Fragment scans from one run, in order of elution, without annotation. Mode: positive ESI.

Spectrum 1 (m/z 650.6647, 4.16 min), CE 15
183.1519 80
196.0558 59
259.1287 54
290.1682 74
360.9012 61
365.8871 65
377.2089 89
380.0330 52
382.1952 83
388.9466 52
404.9031 50
419.8806 59
464.2245 72
486.9571 54
500.2907 56
501.8315 56
502.3084 72
525.9231 56
551.2872 70
553.0473 78
585.2352 54
587.1998 74
605.6581 72
638.6726 100
639.7982 56
640.3244 83
645.0072 63
647.6655 59

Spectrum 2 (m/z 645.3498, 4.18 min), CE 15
109.0648 27
189.0161 24
200.9651 35
213.0422 34
225.0254 24
275.9647 27
285.1492 32
293.9686 41
308.1280 25
312.8752 28
354.6923 41
371.8661 24
375.0807 33
387.6501 33
388.8207 23
418.2167 30
453.1194 22
466.8811 32
477.0395 31
482.1740 36
525.7325 28
531.3604 22
561.0747 100
565.1879 24
566.8406 38
591.1605 30
607.8777 34
645.3491 79

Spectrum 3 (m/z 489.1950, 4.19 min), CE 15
148.9252 47
157.0745 45
167.0364 35
170.0838 44
170.1096 35
192.1000 51
197.0839 93
209.1285 64
225.0220 47
233.0833 67
247.9401 36
278.8421 65
292.1185 45
297.1050 58
298.1163 76
305.0008 51
313.1338 80
313.1653 62
315.0790 47
320.9812 47
329.1905 100
353.0605 56
360.0464 84
360.2006 58
368.9723 42
420.9523 62
427.2041 55
486.3990 40

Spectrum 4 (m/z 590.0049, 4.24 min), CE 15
147.8131 40
159.1135 48
168.0633 50
175.1207 62
221.0856 63
229.8899 44
236.0303 40
263.1679 62
276.1661 54
293.7483 52
298.9924 50
302.2271 50
308.1003 50
315.0256 58
328.0494 100
334.0114 50
371.0681 54
382.1247 63
402.2386 52
416.1635 54
440.4974 42
441.0699 42
485.7855 63
537.8956 63
547.1042 46
557.2160 75
562.4634 60
571.7482 71

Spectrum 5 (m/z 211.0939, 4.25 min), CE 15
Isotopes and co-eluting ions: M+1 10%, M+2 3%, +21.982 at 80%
101.9381 45
122.9744 45
128.0578 24
136.0226 49
143.0832 28
144.0676 24
152.0658 19
164.0167 100
185.9285 47

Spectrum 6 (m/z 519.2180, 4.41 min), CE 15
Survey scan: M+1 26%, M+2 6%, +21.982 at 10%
118.8878 4
135.9028 4
138.0590 5
187.1099 3
198.1409 3
199.0197 24
199.0239 10
206.0850 5
261.1315 4
287.2104 3
342.1416 4
343.1884 100
344.1924 31
345.1951 5
349.2613 3
408.0365 3
413.2461 4
416.8122 3
427.7089 3
429.1823 4
519.2109 17
519.2194 37

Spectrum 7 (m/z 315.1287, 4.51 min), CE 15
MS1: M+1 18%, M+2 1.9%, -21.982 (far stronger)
105.0702 23
105.0736 23
117.0688 26
120.0445 16
129.0688 18
130.0660 15
132.8878 12
132.9032 20
133.1026 12
148.9218 17
152.0371 12
157.1030 31
157.9515 16
170.0701 19
172.1165 12
172.8634 13
173.0319 34
173.1042 21
192.0626 24
195.8666 13
211.0764 17
212.8735 34
216.9819 17
218.0027 13
225.1112 13
271.2092 13
286.1112 14
315.1274 100

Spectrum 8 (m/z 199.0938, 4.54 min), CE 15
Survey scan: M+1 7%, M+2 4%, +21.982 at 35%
101.0419 28
113.9628 42
114.9611 37
115.0567 38
118.8979 46
120.9541 86
122.9466 64
123.1040 100
126.9677 68
131.8630 86
133.0312 32
141.0734 36
142.8296 46
153.9484 44
154.0660 36
155.9957 28
168.9257 50
173.1123 90
179.1224 70
182.0629 32
183.0259 30
188.7901 52
189.7809 78

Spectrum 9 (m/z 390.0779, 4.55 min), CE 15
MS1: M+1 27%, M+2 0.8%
124.9014 53
132.9055 49
133.1004 71
149.0220 100
154.0796 49
159.0308 61
161.9767 92
162.9496 43
163.0843 84
175.0825 67
191.1053 71
203.0612 43
204.9925 77
214.0461 57
214.0512 46
214.0869 41
233.8674 75
245.8553 43
256.9605 41
259.0571 61
265.9512 49
286.7845 63
304.7994 49
346.0131 61
354.3757 49
362.1735 71
375.1339 52
387.7347 55

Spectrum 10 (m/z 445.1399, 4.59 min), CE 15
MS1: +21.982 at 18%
110.0284 18
112.0255 43
130.0759 18
137.0587 15
139.0072 16
139.0129 11
155.0839 11
168.0661 19
173.9650 11
181.0645 15
195.0339 16
204.0261 17
222.1465 14
226.0461 13
227.1301 19
230.8895 13
232.0194 12
246.9021 11
252.1077 12
269.1049 55
271.0934 23
273.1083 100
281.2120 13
301.7229 11
320.1300 16
384.0130 16
385.0571 19
386.2200 12

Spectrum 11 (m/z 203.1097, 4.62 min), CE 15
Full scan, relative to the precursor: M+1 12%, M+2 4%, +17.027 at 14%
104.1082 33
106.8877 52
106.9650 33
114.9826 25
117.0746 69
119.9244 43
121.1008 44
128.0635 52
128.9303 28
129.0668 28
137.0607 100
144.0286 39
144.0915 26
146.1002 44
147.0819 36
148.0271 39
156.1151 49
157.0903 33
163.0745 52
165.0902 26
167.0291 46
179.9009 31
183.2308 34
185.1333 57
186.9198 44
190.0763 43
198.0740 59
198.9391 66

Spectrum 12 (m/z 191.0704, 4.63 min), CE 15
102.0469 63
105.1396 33
107.0528 61
108.9743 42
109.0656 29
117.0594 51
123.9020 100
131.0611 25
132.0413 28
133.0420 35
134.8931 40
135.0468 25
150.0657 40
162.0211 28
162.0520 70
183.0131 28
191.0714 26

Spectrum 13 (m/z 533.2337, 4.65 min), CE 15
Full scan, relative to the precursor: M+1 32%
117.0701 5
134.0593 4
181.0073 4
189.1273 5
199.0256 6
201.0939 4
227.1415 4
273.0771 4
292.9043 8
298.1126 6
306.1241 4
313.9395 6
339.1274 4
343.1924 4
353.0965 4
357.2065 100
358.1968 4
358.2091 18
359.2110 6
369.1747 5
384.1352 4
390.9178 4
407.1017 8
438.0454 8
471.2715 7
475.2461 5
506.5244 5
533.2333 48

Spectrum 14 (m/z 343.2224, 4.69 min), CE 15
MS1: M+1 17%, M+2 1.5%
107.8454 15
131.1411 36
140.1094 27
157.0309 19
163.9886 24
164.1062 13
167.1159 21
169.0517 19
182.1172 25
185.8745 15
211.1538 19
215.1020 18
217.2195 21
219.0656 14
225.0777 18
234.8474 15
246.0372 33
249.0131 29
251.9342 11
254.1279 18
276.7475 14
278.2913 12
292.8740 28
300.1234 12
320.7802 15
328.8380 13
330.4101 14
343.2203 100

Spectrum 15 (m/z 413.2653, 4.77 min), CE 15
114.9354 40
121.1008 69
124.1452 43
136.8930 43
137.1804 43
140.0494 35
166.0870 98
187.8723 53
199.0243 48
205.1568 76
207.9625 84
215.0407 46
219.1205 45
220.0014 40
237.1163 100
257.0493 38
263.8912 60
281.1232 41
282.8120 65
283.1186 36
296.1532 48
296.8717 40
316.8814 60
324.1160 45
328.1057 56
333.1291 60
354.0877 36
404.0924 41

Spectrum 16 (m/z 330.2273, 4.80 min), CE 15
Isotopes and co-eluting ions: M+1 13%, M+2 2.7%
103.0542 53
107.0502 42
128.8952 42
132.9023 62
137.0588 37
139.9630 40
141.0688 37
147.9185 38
173.9692 42
176.9184 100
177.0542 69
184.0730 44
186.0942 37
187.2365 48
195.1220 48
199.0482 79
210.8722 79
226.8578 44
230.8655 42
232.8255 85
233.1285 37
238.8371 37
272.8923 60
289.8386 42
298.7956 54
311.9328 42
314.2065 44
314.3130 38

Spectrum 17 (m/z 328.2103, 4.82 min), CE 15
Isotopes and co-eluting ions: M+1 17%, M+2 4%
105.0696 20
105.8586 26
111.9395 26
125.0969 20
149.0930 20
149.0972 28
169.8759 30
170.0231 23
173.0944 26
200.8374 25
209.8675 24
209.8748 100
210.8752 29
211.8706 22
213.0529 25
217.0102 29
225.8192 25
225.8290 23
227.8847 78
228.8820 22
239.1083 32
241.2983 21
249.2842 24
250.0656 27
255.8905 20
276.1001 26
321.9435 21
328.2100 71

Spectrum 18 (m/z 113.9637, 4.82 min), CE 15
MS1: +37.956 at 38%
108.0545 87
111.5694 100
111.6430 87

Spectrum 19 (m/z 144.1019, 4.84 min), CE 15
105.0718 30
119.0833 42
127.0551 43
144.1024 100

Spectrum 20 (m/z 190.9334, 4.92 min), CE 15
105.0654 35
105.0719 56
107.0481 100
108.0908 61
112.0670 75
117.0596 54
121.0197 51
121.0664 56
129.0690 37
134.0653 40
135.1390 44
136.0759 51
147.1191 33
160.0863 35
162.0668 40
162.0940 44
189.0701 51

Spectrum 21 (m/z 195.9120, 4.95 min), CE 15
100.1158 45
106.9452 45
107.0594 50
124.9091 26
125.8925 36
130.9498 32
138.0154 58
139.9590 26
140.1346 28
144.0583 100
149.1233 24
155.0853 31
157.8213 26
181.0667 45
191.8980 31

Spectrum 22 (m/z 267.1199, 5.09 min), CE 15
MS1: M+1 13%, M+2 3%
107.0864 21
111.8929 31
123.0360 46
134.8775 24
142.0646 25
148.9272 35
152.0614 28
156.8913 47
157.0964 38
160.0740 21
161.0607 24
167.9301 21
168.9947 58
170.9949 28
172.8953 28
184.0522 25
188.0109 47
188.0857 65
191.1009 21
197.1300 29
198.0640 30
204.0451 33
206.2614 25
222.9311 26
232.0626 26
264.0479 23
264.9116 25
267.1219 100

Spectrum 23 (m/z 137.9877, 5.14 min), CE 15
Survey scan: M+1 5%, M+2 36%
103.6512 33
104.1465 44
107.1749 27
110.8710 31
111.5168 49
115.0527 31
118.5083 38
125.3487 100

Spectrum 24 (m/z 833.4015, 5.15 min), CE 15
242.1273 64
283.1670 36
323.7476 47
352.3134 38
388.0830 38
476.8769 47
495.7407 64
495.7880 39
500.2316 39
510.6928 69
513.9480 62
519.6865 61
535.3323 51
540.5910 42
571.1122 49
588.7895 50
622.0031 38
625.9575 46
657.9697 47
677.9734 69
699.1965 39
708.3665 58
711.9722 49
715.1474 38
742.5859 36
743.4379 100
821.8341 38
828.0515 47

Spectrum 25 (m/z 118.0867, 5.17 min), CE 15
118.0894 100

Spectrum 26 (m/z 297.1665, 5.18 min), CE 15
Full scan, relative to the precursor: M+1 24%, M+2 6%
112.0456 66
125.9678 39
126.8755 28
132.9036 100
159.1112 35
166.9398 24
167.0675 22
168.0131 31
168.0913 36
172.8547 48
173.0582 38
181.1003 22
190.0872 24
191.9329 32
201.0185 28
207.1660 28
208.1255 55
214.9715 33
225.1590 28
239.0361 28
239.0589 36
240.0611 69
242.0904 28
255.1053 28
260.0388 42
262.1280 24
269.0540 28
284.1845 30

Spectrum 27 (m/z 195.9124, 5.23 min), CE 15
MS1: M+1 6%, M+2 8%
113.9373 54
114.9812 36
120.9520 56
121.0662 36
122.0693 62
127.0873 100
130.0716 54
149.0358 38
152.0629 36
158.0732 46

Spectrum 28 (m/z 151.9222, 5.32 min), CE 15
101.8438 70
101.9017 100

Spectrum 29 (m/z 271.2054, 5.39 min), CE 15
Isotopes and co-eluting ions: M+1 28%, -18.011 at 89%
130.0726 55
130.9117 95
144.0917 83
146.9999 47
147.9955 48
148.9086 73
149.9038 50
155.8614 40
163.1103 83
166.9397 92
169.8749 38
171.9274 100
184.1117 58
188.9967 35
190.9782 40
198.0908 38
200.0147 67
210.0820 90
212.8704 57
217.0939 52
231.0685 58
233.0082 43
254.0482 100
256.0713 52
265.8051 60

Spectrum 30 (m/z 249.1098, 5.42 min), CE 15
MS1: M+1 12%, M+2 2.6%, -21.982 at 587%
110.9759 20
112.8997 8
115.0576 19
132.9040 62
133.0189 10
133.9077 10
133.9126 10
134.9083 8
135.0131 8
140.0190 11
144.0927 8
144.8657 11
149.9068 100
150.9115 19
151.9069 7
151.9375 19
177.9598 11
178.0833 8
190.0241 7
190.0784 11
190.9344 34
191.9364 14
192.0769 7
201.0231 18
207.1524 21
233.0983 9
240.7304 7
245.0095 8

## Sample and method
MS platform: Waters SYNAPT G2-S
